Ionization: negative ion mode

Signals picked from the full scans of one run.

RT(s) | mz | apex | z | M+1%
255 | 518.168 | 7.1e1 | - | -
255 | 748.246 | 2.2e1 | - | -
255 | 688.075 | 1.8e1 | - | -
255 | 390.118 | 1.8e1 | - | -
256 | 447.084 | 5.8e1 | - | -
256 | 662.200 | 4.8e1 | - | -
256 | 777.261 | 3.5e1 | - | -
256 | 403.085 | 2.9e1 | - | -
256 | 745.040 | 2.2e1 | - | -
256 | 703.063 | 1.7e1 | - | -
256 | 739.058 | 1.3e1 | - | -
256 | 202.051 | 6.1e1 | - | -
256 | 324.101 | 3.0e1 | - | -
256 | 825.250 | 2.6e1 | - | -
256 | 461.124 | 1.6e1 | - | -
256 | 179.050 | 1.0e1 | - | -
256 | 117.931 | 8.9e0 | - | -
257 | 335.043 | 4.9e1 | - | -
257 | 101.024 | 3.9e1 | - | -
257 | 116.048 | 3.0e1 | - | -
257 | 681.127 | 2.0e1 | - | -
257 | 391.076 | 1.9e1 | - | -
257 | 611.133 | 1.9e1 | - | -
257 | 161.044 | 4.2e1 | - | -
257 | 410.007 | 1.6e1 | - | -
257 | 438.057 | 1.2e1 | - | -
257 | 115.919 | 1.0e1 | - | -
258 | 811.285 | 9.8e0 | - | -
258 | 1359.345 | 3.1e1 | - | -
258 | 522.115 | 2.0e1 | - | -
259 | 1360.330 | 1.8e1 | - | -
259 | 168.839 | 9.2e0 | - | -
260 | 518.166 | 4.4e1 | - | -
260 | 223.058 | 1.4e1 | - | -
261 | 943.336 | 5.8e1 | 1 | 61
261 | 115.922 | 1.2e1 | - | -
262 | 431.099 | 3.7e1 | - | -
262 | 172.833 | 1.7e1 | - | -
262 | 146.945 | 1.2e1 | - | -
262 | 134.879 | 9.7e0 | - | -
262 | 162.893 | 8.1e0 | - | -
262 | 441.283 | 7.0e1 | - | -
263 | 591.170 | 5.6e1 | - | -
263 | 492.100 | 4.7e1 | 1 | 39
263 | 179.054 | 2.7e1 | - | -
263 | 125.878 | 9.1e0 | - | -
263 | 530.113 | 7.3e1 | - | -
263 | 137.010 | 4.9e1 | - | -
263 | 523.217 | 3.5e1 | - | -
263 | 893.257 | 9.1e0 | - | -
264 | 113.021 | 1.1e1 | - | -
264 | 115.916 | 8.1e0 | - | -
264 | 482.092 | 4.8e1 | - | -
264 | 825.251 | 4.1e1 | - | -
264 | 361.166 | 3.6e1 | - | -
264 | 518.161 | 3.1e1 | - | -
265 | 740.225 | 3.7e1 | - | -
265 | 145.934 | 1.2e1 | - | -
265 | 178.851 | 1.1e1 | - | -
265 | 768.164 | 9.1e0 | - | -
266 | 620.106 | 3.1e1 | - | -
266 | 329.142 | 6.7e1 | - | -
267 | 419.136 | 5.9e1 | - | -
267 | 367.177 | 2.0e1 | - | -
267 | 427.197 | 4.1e1 | - | -
267 | 100.935 | 9.1e0 | - | -
268 | 828.301 | 3.9e1 | - | -
269 | 423.188 | 4.5e1 | - | -
270 | 283.994 | 6.4e1 | - | -
270 | 958.136 | 4.4e1 | 1 | 76
270 | 154.052 | 4.3e1 | - | -
270 | 1014.061 | 2.3e1 | - | -
270 | 558.021 | 2.1e1 | - | -
270 | 525.048 | 6.8e1 | - | -
270 | 577.976 | 5.2e1 | - | -
270 | 529.982 | 4.4e1 | - | -
270 | 284.999 | 4.1e1 | - | -
270 | 463.047 | 4.0e1 | - | -
270 | 331.020 | 3.5e1 | - | -
270 | 248.846 | 3.3e1 | - | -
270 | 152.895 | 3.2e1 | - | -
270 | 1490.133 | 3.1e1 | - | -
270 | 994.098 | 2.6e1 | - | -
270 | 345.913 | 2.3e1 | - | -
270 | 1107.027 | 2.1e1 | - | -
270 | 784.144 | 8.7e0 | - | -
271 | 445.034 | 6.0e1 | - | -
271 | 1026.274 | 4.3e1 | - | -
271 | 510.062 | 4.3e1 | - | -
271 | 627.954 | 3.7e1 | - | -
271 | 172.832 | 2.8e1 | - | -
271 | 186.859 | 1.7e1 | - | -
271 | 184.872 | 1.5e1 | - | -
271 | 174.831 | 1.3e1 | - | -
272 | 385.145 | 5.6e1 | - | -
272 | 116.926 | 4.6e1 | - | -
272 | 183.014 | 1.6e1 | - | -
273 | 739.207 | 5.5e1 | - | -
273 | 529.121 | 1.2e1 | - | -
274 | 753.219 | 6.4e1 | 1 | 57
274 | 421.165 | 6.3e1 | - | -
274 | 581.180 | 5.0e1 | - | -
274 | 520.074 | 4.8e1 | - | -
274 | 493.098 | 3.6e1 | - | -
274 | 473.159 | 2.7e1 | - | -
274 | 170.832 | 1.9e1 | - | -
274 | 183.018 | 1.2e1 | - | -
274 | 593.148 | 1.8e1 | - | -
276 | 723.217 | 3.8e1 | - | -
276 | 637.185 | 2.5e1 | - | -
276 | 591.155 | 1.9e1 | - | -
276 | 674.073 | 3.0e1 | - | -
276 | 718.072 | 1.9e1 | - | -
276 | 115.920 | 1.8e1 | - | -
277 | 1208.225 | 6.7e1 | - | -
277 | 672.082 | 3.0e1 | - | -
277 | 830.210 | 2.7e1 | - | -
277 | 777.016 | 2.2e1 | - | -
277 | 603.604 | 5.6e1 | 2 | 56
277 | 640.153 | 4.9e1 | - | -
277 | 665.143 | 4.5e1 | - | -
277 | 615.149 | 3.9e1 | - | -
277 | 656.187 | 1.8e1 | - | -
278 | 737.998 | 2.1e1 | - | -
278 | 576.851 | 1.9e1 | - | -
278 | 690.237 | 1.6e1 | - | -
278 | 573.252 | 1.4e1 | - | -
278 | 779.011 | 1.0e1 | - | -
278 | 797.257 | 8.1e0 | - | -
278 | 117.930 | 8.1e0 | - | -
278 | 975.370 | 6.8e1 | 1 | 54
278 | 634.274 | 2.7e1 | - | -
279 | 907.337 | 1.9e1 | - | -
279 | 779.280 | 1.7e1 | - | -
279 | 206.081 | 3.9e1 | - | -
279 | 164.071 | 2.9e1 | - | -
279 | 991.367 | 2.8e1 | - | -
279 | 431.207 | 1.7e1 | - | -
280 | 619.100 | 1.8e1 | - | -
280 | 618.106 | 4.2e1 | - | -
280 | 537.168 | 1.6e1 | - | -
280 | 147.048 | 1.3e1 | - | -
280 | 869.298 | 1.1e1 | - | -
282 | 620.114 | 7.0e1 | - | -
282 | 635.268 | 2.3e1 | - | -
282 | 446.053 | 2.2e1 | - | -
282 | 803.250 | 1.9e1 | - | -
282 | 161.042 | 9.1e0 | - | -
282 | 609.170 | 7.0e1 | - | -
282 | 722.234 | 1.3e1 | - | -
283 | 601.224 | 2.3e1 | - | -
283 | 102.948 | 1.8e1 | - | -
283 | 510.192 | 1.4e1 | - | -
283 | 611.160 | 3.2e1 | - | -
284 | 454.014 | 5.7e1 | - | -
284 | 455.030 | 1.6e1 | - | -
285 | 771.226 | 2.7e1 | - | -
285 | 103.923 | 1.3e1 | - | -
285 | 101.026 | 1.2e1 | - | -
285 | 555.214 | 2.9e1 | - | -
285 | 779.264 | 2.2e1 | - | -
285 | 405.174 | 1.8e1 | - | -
286 | 717.276 | 6.2e1 | - | -
286 | 957.334 | 8.3e0 | - | -
286 | 475.149 | 4.3e1 | - | -
286 | 207.010 | 2.6e1 | - | -
286 | 807.281 | 1.4e1 | - | -
287 | 477.067 | 5.2e1 | - | -
287 | 808.298 | 1.2e1 | - | -
287 | 593.149 | 9.1e0 | - | -
287 | 371.114 | 4.7e1 | - | -
287 | 289.077 | 8.1e0 | - | -
288 | 505.127 | 4.2e1 | - | -
288 | 595.196 | 3.4e1 | - | -
288 | 604.047 | 2.8e1 | - | -
288 | 855.336 | 2.4e1 | - | -
288 | 463.144 | 6.4e1 | - | -
288 | 541.998 | 2.6e1 | - | -
288 | 605.048 | 2.5e1 | - | -
288 | 559.047 | 2.4e1 | - | -
288 | 478.062 | 1.5e1 | - | -
288 | 540.352 | 1.1e1 | - | -
289 | 585.193 | 5.9e1 | - | -
289 | 387.165 | 7.3e1 | - | -
289 | 753.229 | 7.2e1 | - | -
289 | 754.214 | 3.8e1 | - | -
289 | 587.202 | 1.2e1 | - | -
289 | 174.828 | 7.1e0 | - | -
290 | 345.102 | 5.1e1 | - | -
290 | 101.023 | 1.1e1 | - | -
291 | 537.329 | 1.2e1 | - | -
291 | 117.930 | 1.0e1 | - | -
292 | 565.193 | 7.3e1 | - | -
292 | 193.050 | 6.5e1 | - | -
292 | 155.108 | 4.6e1 | - | -
292 | 795.288 | 2.1e1 | - | -
292 | 379.031 | 1.3e1 | - | -
293 | 172.833 | 2.3e1 | - | -
293 | 437.189 | 3.9e1 | - | -
293 | 1467.157 | 2.7e1 | - | -
